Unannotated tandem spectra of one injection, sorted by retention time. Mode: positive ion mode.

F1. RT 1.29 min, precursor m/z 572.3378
59.0640 2
184.0728 26
239.1633 2
295.2287 3
483.3705 1
537.4244 2
555.4219 4
572.3351 100

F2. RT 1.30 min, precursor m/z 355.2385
59.0630 75
95.0887 5
119.0824 11
125.0987 5
133.0634 18
149.0249 12
195.1216 5
199.0737 6
221.1094 15
227.1355 7
279.1692 15
295.2539 11
299.1346 11
299.1539 9
305.2120 6
338.2218 8
338.2997 8
355.2382 100

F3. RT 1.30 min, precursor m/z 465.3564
133.0648 4
233.1203 6
392.1092 4
401.3414 4
405.1674 100
411.3221 4
412.3319 5
429.3378 13
430.3457 4
447.3422 16
448.1840 4
448.3530 6
465.3607 42

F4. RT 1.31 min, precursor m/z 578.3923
184.0728 11
502.3240 6
520.3409 100
578.3937 18

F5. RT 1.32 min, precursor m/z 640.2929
262.0828 2
477.1716 8
483.2466 13
499.2287 7
501.3936 2
523.2261 5
537.1826 20
542.3218 41
558.2969 35
566.3195 8
580.2329 5
580.3118 2
582.2439 4
582.3126 2
605.4311 8
623.4260 3
623.4726 2
640.2894 100

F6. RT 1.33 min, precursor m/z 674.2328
557.1569 3
614.1797 27
616.1764 100
657.3289 3
674.2366 28

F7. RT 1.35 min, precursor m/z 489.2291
59.0620 26
105.0701 3
119.0868 4
120.0867 2
135.0793 1
209.1174 1
281.1249 2
392.3563 2
409.3900 2
416.2068 7
418.3753 2
431.1655 2
436.3724 3
453.3165 2
471.3417 2
472.2738 5
472.2930 6
489.2271 100

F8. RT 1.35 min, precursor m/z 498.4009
89.0603 6
133.0860 10
177.1104 6
184.0723 20
185.0735 12
186.0778 8
239.1442 2
265.1623 2
283.1815 2
327.2023 35
372.9728 2
417.3686 3
427.3569 3
445.3666 3
463.3731 7
480.3303 3
481.3706 27
498.4004 100

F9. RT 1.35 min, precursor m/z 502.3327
59.0637 6
203.1789 6
269.2227 4
287.2362 7
330.2773 9
359.2087 3
361.2725 100
441.2412 6
484.2829 45
485.3074 63
485.3816 5

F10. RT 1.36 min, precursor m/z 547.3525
59.0629 3
104.1052 1
119.0867 1
133.0847 1
184.0733 11
185.0746 4
186.0764 1
269.2092 1
292.2276 1
404.2328 1
413.2093 1
487.2886 1
529.3450 4
529.4041 1
530.2621 1
530.3742 6
545.6165 1
547.3522 100

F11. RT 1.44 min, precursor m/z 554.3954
184.0730 34
496.3406 100
501.3967 4
519.4058 10
537.4180 7
554.3940 26

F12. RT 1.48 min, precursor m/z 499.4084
59.0623 20
124.9978 3
184.0732 37
185.0774 21
186.0784 26
187.0812 6
373.9780 5
418.3642 3
446.3744 8
463.3700 4
464.3754 7
464.4006 5
481.3210 11
481.3450 17
482.3117 5
482.3749 6
482.3954 5
499.4043 100

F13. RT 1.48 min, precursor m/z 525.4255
59.0625 19
184.0644 2
199.1095 1
452.1563 2
452.1758 2
464.2257 2
465.1890 3
481.2150 1
482.2341 12
489.2902 2
489.3955 1
507.4359 5
508.4523 1
525.4222 100

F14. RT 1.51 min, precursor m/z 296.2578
149.0231 100
205.0850 18
279.1592 18

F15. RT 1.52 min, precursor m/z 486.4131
291.2295 7
349.3438 5
367.3570 6
391.3563 7
397.3447 5
405.3726 9
409.3688 5
415.3540 43
433.3671 57
451.3793 12
469.3913 100
486.4111 8

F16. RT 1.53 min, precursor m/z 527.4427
59.0628 17
104.1064 1
184.0784 1
250.1911 1
312.1295 1
386.2841 1
429.2195 1
473.4292 1
474.3657 2
491.3148 2
492.4062 3
495.3212 1
509.4008 1
510.3250 2
510.3847 1
518.3320 2
525.6366 1
527.4426 100

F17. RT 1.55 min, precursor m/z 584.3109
104.1089 2
184.0720 3
297.1238 1
298.1261 1
369.3444 1
377.3417 1
421.2304 4
479.3257 2
496.3416 6
497.3481 25
518.3363 1
524.3174 3
525.2433 15
531.4424 4
549.4496 6
567.3882 1
567.4615 4
584.3096 100

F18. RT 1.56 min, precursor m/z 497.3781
86.0977 4
104.1078 23
105.1109 7
124.9996 7
184.0732 100
185.0761 38
314.2773 8
420.2581 3
479.3326 64
495.7603 6

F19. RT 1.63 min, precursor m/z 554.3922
184.0732 12
478.3303 9
496.3407 100
554.3951 15

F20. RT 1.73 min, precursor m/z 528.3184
59.0627 8
104.1080 14
339.2893 8
387.2917 25
425.2613 7
447.3745 3
457.2047 3
469.2888 100
475.3607 4
487.2152 5
487.2910 4
493.3863 8
498.7761 5
510.3004 16
511.2802 4
511.3266 3
511.4001 19

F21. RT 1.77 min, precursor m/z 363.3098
71.0882 6
89.0593 21
133.0847 25
177.1177 7
195.1241 100
251.0472 20
281.1766 21
281.1853 8
302.0378 7
303.1601 12
303.2105 8
310.2525 6
322.2154 6
328.1879 6
328.2690 18
345.2333 18
346.0238 33
346.2677 15

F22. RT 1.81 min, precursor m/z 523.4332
59.0617 3
86.0972 4
104.1065 22
105.1106 6
124.9997 6
184.0726 100
185.0758 32
340.2939 5
446.2737 3
505.3484 62
521.6975 5

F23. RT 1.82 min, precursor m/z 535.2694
59.0636 8
119.0849 18
120.0904 6
222.1543 4
255.1565 33
263.1260 5
303.2368 5
339.2487 12
384.1865 7
435.1814 6
476.2247 10
476.2669 10
481.3600 4
499.3789 7
500.3682 4
517.3898 17
518.2635 100
518.3883 9

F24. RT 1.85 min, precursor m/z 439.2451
133.0639 3
135.0807 8
207.1010 7
263.1277 9
305.1764 5
319.1951 100
320.1980 4
379.2164 18
404.3112 5
439.2453 94

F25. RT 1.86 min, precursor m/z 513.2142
457.1518 100
496.4047 4
513.2109 47

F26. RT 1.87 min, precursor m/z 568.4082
184.0729 15
492.3422 5
510.3547 100
568.4047 21

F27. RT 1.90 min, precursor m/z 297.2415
121.0280 5
122.0329 6
149.0238 91
150.0275 100
205.0880 9
206.0896 23
279.2419 4
280.1632 31
280.2635 9
297.2422 49

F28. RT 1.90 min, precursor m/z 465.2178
119.0863 9
195.0415 11
197.0733 12
213.0535 12
220.1218 32
223.1574 21
224.1713 10
235.1486 100
237.1633 35
259.0151 29
299.1212 9
313.1358 15
331.1448 66
411.3203 10
412.3267 20
429.3332 10
430.3402 17
448.3530 55

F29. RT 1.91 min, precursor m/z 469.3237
171.1304 2
199.1638 2
217.1853 3
240.2313 4
246.1550 2
283.1745 2
284.1828 3
291.2273 2
391.3565 3
397.3599 4
405.3738 2
415.3575 14
416.3627 6
433.3674 20
434.3780 3
451.3886 3
452.3726 4
469.3300 100

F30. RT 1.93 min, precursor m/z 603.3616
301.1403 18
323.1917 4
324.1879 3
325.2122 100

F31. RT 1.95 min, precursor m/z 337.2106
59.0629 100
151.0945 3
319.1932 17
320.2888 8
337.2113 53

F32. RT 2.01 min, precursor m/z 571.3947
89.0603 14
133.0853 31
134.0897 8
177.1118 18
178.1151 7
221.1403 6
265.1655 4
283.1730 5
327.1996 3
328.2074 3
371.2286 72
372.2323 100
511.2019 4
512.2861 6
513.3696 9
554.4348 33
571.3997 4

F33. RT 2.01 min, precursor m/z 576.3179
88.1132 14
119.0856 5
133.0637 1
149.0253 1
237.1672 1
263.1273 2
307.1177 1
397.1996 2
411.1807 1
433.1510 1
462.3510 1
531.2772 16
558.4544 2
558.4761 1
576.3243 100

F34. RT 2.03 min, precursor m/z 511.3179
86.0970 4
104.1077 24
105.1106 7
125.0002 6
184.0735 100
185.0765 31
258.1100 3
328.2945 7
434.2783 3
455.1378 8
493.3499 66
509.7325 6

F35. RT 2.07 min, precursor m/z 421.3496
59.0664 5
89.0620 12
133.0885 5
137.1297 4
143.1545 2
177.1095 5
231.0241 7
239.1479 38
257.0093 6
320.1953 5
326.0489 3
360.9492 7
403.3229 5
403.3584 28
404.3077 7
421.3445 100

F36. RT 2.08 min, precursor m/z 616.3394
86.0725 16
86.0976 2
337.2328 8
338.2379 10
498.1497 7
557.1666 52
563.4924 2
599.3160 3
599.4727 5
616.3474 100

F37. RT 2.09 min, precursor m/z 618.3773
88.1132 36
531.2765 3
616.4074 1
618.3786 100

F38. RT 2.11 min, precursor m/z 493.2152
215.1429 4
223.0531 9
271.2064 7
279.1133 12
321.0304 13
335.1763 21
377.0919 29
433.1537 100
476.3820 4
493.2199 8

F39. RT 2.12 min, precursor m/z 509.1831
104.1070 6
105.1091 2
159.0827 2
184.0737 4
223.0509 8
279.1191 2
321.0253 3
323.0264 2
335.1768 4
379.1027 5
380.1040 4
397.0656 2
435.1538 3
436.1555 2
453.1236 21
491.3978 3
492.2253 13
509.1867 100

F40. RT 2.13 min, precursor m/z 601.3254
71.0619 16
345.2139 1
531.2751 1
533.2867 1
566.4644 1
601.3273 100

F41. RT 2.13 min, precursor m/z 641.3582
111.0916 39
119.0871 2
153.1356 5
531.2752 7
563.3710 3
581.2952 2
581.3320 3
581.3544 5
581.3850 4
605.2368 6
641.3575 100

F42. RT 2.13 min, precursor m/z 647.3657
116.1445 6
117.1028 10
471.0944 7
471.1227 5
531.0977 7
531.1222 6
535.2363 8
541.2772 3
587.1544 5
587.1808 21
587.2049 4
587.2289 3
587.3596 3
587.3939 4
611.4033 3
611.4277 3
629.4609 8
647.3715 100

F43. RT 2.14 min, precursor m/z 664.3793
105.0701 3
132.1378 3
265.1118 3
295.1172 3
517.2167 9
535.2293 16
591.2925 4
647.3552 96
664.3858 100

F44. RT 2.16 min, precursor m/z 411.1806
59.0630 3
105.0687 3
133.0650 43
208.1614 2
243.1023 4
296.1766 3
296.1932 7
304.6973 6
310.1723 17
351.1946 4
351.2167 8
369.1886 2
375.3337 9
393.1804 4
393.3385 5
394.3665 4
402.8044 3
411.1820 100

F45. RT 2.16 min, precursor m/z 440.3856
89.0606 5
133.0843 6
134.0893 5
135.0932 8
177.1127 3
239.1485 15
240.1519 27
241.1555 23
279.2166 16
320.2485 3
339.2459 3
377.3462 4
380.2679 4
387.3295 10
405.3364 9
405.3664 3
423.3543 34
440.3829 100

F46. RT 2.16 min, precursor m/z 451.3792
272.2227 3
378.1017 8
405.3707 8
415.3561 6
416.3448 4
433.1396 9
433.3673 11
433.4066 6
434.1594 100

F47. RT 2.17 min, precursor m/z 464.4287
88.1134 50
121.0984 7
153.0868 6
171.1378 88
223.1730 23
292.3017 48
310.3122 21
345.2055 9
390.2640 6
390.2751 6
401.3390 30
411.3280 30
429.3289 20
429.3564 24
446.2859 6
446.3068 20
447.3430 65
464.4317 100

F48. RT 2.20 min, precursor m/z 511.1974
104.1090 3
125.0012 1
184.0726 13
185.0747 3
328.3027 1
455.1400 25
476.2333 1
476.3788 1
493.3514 5
494.2532 1
511.1989 100

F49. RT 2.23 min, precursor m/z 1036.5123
397.2056 12
505.3961 18
506.3513 10
506.3951 8
531.2522 16
531.2717 100
546.3484 25
546.3740 10
547.3475 12
548.2955 70
548.3654 6
554.2677 6
562.3198 10
916.5543 8
976.5194 16
976.5863 8
1027.4513 8
1036.5045 89

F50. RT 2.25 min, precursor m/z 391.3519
59.0630 17
71.0871 4
149.0233 100
167.0331 12
261.1455 3
279.1615 10
391.3572 68

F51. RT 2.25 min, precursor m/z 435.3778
59.0631 24
165.0295 4
183.0408 6
229.0085 13
279.2329 3
295.1882 3
377.1260 5
377.1977 14
379.1129 2
389.3269 2
389.3562 6
399.3077 3
399.3259 8
400.3121 5
417.3022 2
417.3311 10
417.3489 6
435.3747 100

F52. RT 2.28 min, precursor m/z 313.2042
91.0553 33
149.0241 42
205.0875 13
295.1929 100

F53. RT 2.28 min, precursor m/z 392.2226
59.0614 10
71.0902 3
113.1396 5
149.0228 74
150.0257 33
167.0316 9
168.0363 9
205.0821 8
279.1611 9
280.1589 5
308.1472 5
310.1719 100
328.1660 6
351.1920 14
357.2018 3

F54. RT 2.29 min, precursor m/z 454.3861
123.1178 6
249.2553 4
279.2349 4
295.1958 41
301.1385 10
313.2691 13
353.1502 18
353.2396 18
383.3297 10
391.3589 65
394.1732 4
394.2741 4
394.2900 6
401.3408 52
413.2625 82
419.3541 100
437.3622 22
454.3896 59

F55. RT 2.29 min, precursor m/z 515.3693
101.1083 1
247.1674 12
263.1646 1
265.1777 16
273.1822 12
291.1952 4
293.2078 2
411.1705 1
434.3904 1
434.4102 2
438.3855 1
444.3942 1
452.4114 2
462.3984 2
480.4131 2
498.3984 1
498.4471 1
515.3698 100

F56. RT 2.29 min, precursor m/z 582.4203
184.0729 11
506.3611 6
524.3713 100
582.4252 21

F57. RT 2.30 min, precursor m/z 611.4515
184.0737 6
277.2166 4
278.2173 7
279.2313 18
280.2343 15
295.1945 26
295.2241 5
298.2412 4
403.3661 4
404.3626 14
506.3584 4
524.3745 53
540.4534 10
551.4365 31
558.4643 38
576.4683 100
593.4885 4
594.4839 86

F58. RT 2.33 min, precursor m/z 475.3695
59.0640 6
119.0843 3
159.0009 5
249.1839 5
295.1959 100
355.2125 31
355.2338 25
415.2442 11
415.2747 12
415.3631 4
439.3478 5
439.3853 7
457.3702 6

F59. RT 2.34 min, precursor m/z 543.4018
59.0635 6
104.1069 11
184.0723 3
240.0982 4
328.2016 8
329.2022 8
330.2083 5
341.3084 6
459.2205 5
459.2379 3
472.4310 5
490.4605 6
506.2813 4
506.3623 27
508.4445 4
526.4490 9
526.4616 4
543.4072 100

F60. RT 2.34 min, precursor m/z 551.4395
59.0612 6
119.0871 12
120.0871 5
133.0634 5
176.0646 2
184.0753 5
237.1621 6
238.1738 6
295.1919 2
309.1209 2
343.1735 2
389.3332 3
414.2084 5
515.4767 3
533.2723 2
533.4498 12
534.2866 41
551.4409 100

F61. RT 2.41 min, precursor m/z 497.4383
89.0602 19
90.0633 3
133.0860 29
134.0887 10
177.1129 13
178.1165 6
184.0728 5
195.1234 4
221.1427 3
239.1503 4
240.1518 3
283.1757 100
284.1791 90
443.3838 4
461.4036 6
480.3972 57

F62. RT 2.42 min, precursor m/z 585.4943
89.0600 14
133.0849 25
134.0889 8
177.1145 14
178.1122 6
219.1741 83
220.1775 100
221.1823 41
371.2300 69
372.2314 70
509.3549 7
526.3684 16
526.3947 9
527.3795 69
550.4385 10
550.4763 9
568.4461 51
568.4858 9

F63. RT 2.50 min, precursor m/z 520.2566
147.0205 8
175.0151 3
184.0712 4
321.0286 22
377.0925 87
433.1542 32
447.1728 5
467.3943 5
485.3938 8
503.2334 100
503.4080 20

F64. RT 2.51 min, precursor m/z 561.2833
59.0620 7
265.1736 1
319.2115 1
321.2375 1
403.2043 1
499.3317 1
501.1760 2
501.2875 2
520.2888 2
525.4333 2
525.4649 1
526.8892 4
543.4126 1
543.4378 2
543.4537 2
543.4738 2
543.4918 3
561.2849 100

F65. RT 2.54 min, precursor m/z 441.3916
321.2107 100
322.2154 4
381.2331 19
405.3712 9

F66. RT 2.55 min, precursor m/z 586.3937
219.1754 19
220.1788 31
221.1821 22
222.1859 10
235.2025 6
253.2177 15
279.2335 12
281.2472 20
289.2397 17
297.2432 8
299.2554 5
317.2742 15
515.4470 6
533.4505 14
551.4664 50
569.4441 6
569.4826 33
586.3985 100

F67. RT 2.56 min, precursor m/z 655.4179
525.1797 4
526.1829 9
581.2432 9
582.2450 31
637.3045 4
638.3069 100

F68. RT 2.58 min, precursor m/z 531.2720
119.0864 62
133.0653 14
235.1491 4
243.1035 3
263.1286 11
307.1198 7
397.2024 15
411.1817 12
531.2760 100

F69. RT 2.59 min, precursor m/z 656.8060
525.1835 6
526.1853 5
527.1893 8
581.2404 30
582.2461 10
583.2459 34
637.3058 100
638.3041 5
639.3143 100
640.3194 15
648.2969 5
654.3321 16
656.8094 28

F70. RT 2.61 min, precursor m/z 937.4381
301.1407 39
659.2875 99
937.4427 100

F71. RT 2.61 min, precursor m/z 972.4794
581.2417 14
637.3062 100
638.3102 7
654.3317 33
972.4844 32

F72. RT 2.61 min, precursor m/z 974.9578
581.2441 12
637.3068 100
638.3094 8
639.3130 5
654.3298 26
659.2883 73
660.3007 4
966.4416 4
974.9619 94

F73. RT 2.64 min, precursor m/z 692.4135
119.0875 7
259.1682 4
279.1304 4
295.1158 3
545.2579 11
563.2663 17
632.1816 4
659.2996 5
675.3909 100
692.4205 81

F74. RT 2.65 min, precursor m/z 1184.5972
397.2032 5
531.2750 100
548.3001 11
637.3039 13
654.3326 5
1184.6001 62

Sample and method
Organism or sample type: Homo sapiens
Study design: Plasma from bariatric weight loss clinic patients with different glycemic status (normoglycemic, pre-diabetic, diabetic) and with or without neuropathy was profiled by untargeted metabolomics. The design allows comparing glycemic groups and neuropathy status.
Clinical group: pre-diabetic
Material: plasma
Neuropathy: present
Method: reversed-phase LC-MS positive mode QTOF
Title: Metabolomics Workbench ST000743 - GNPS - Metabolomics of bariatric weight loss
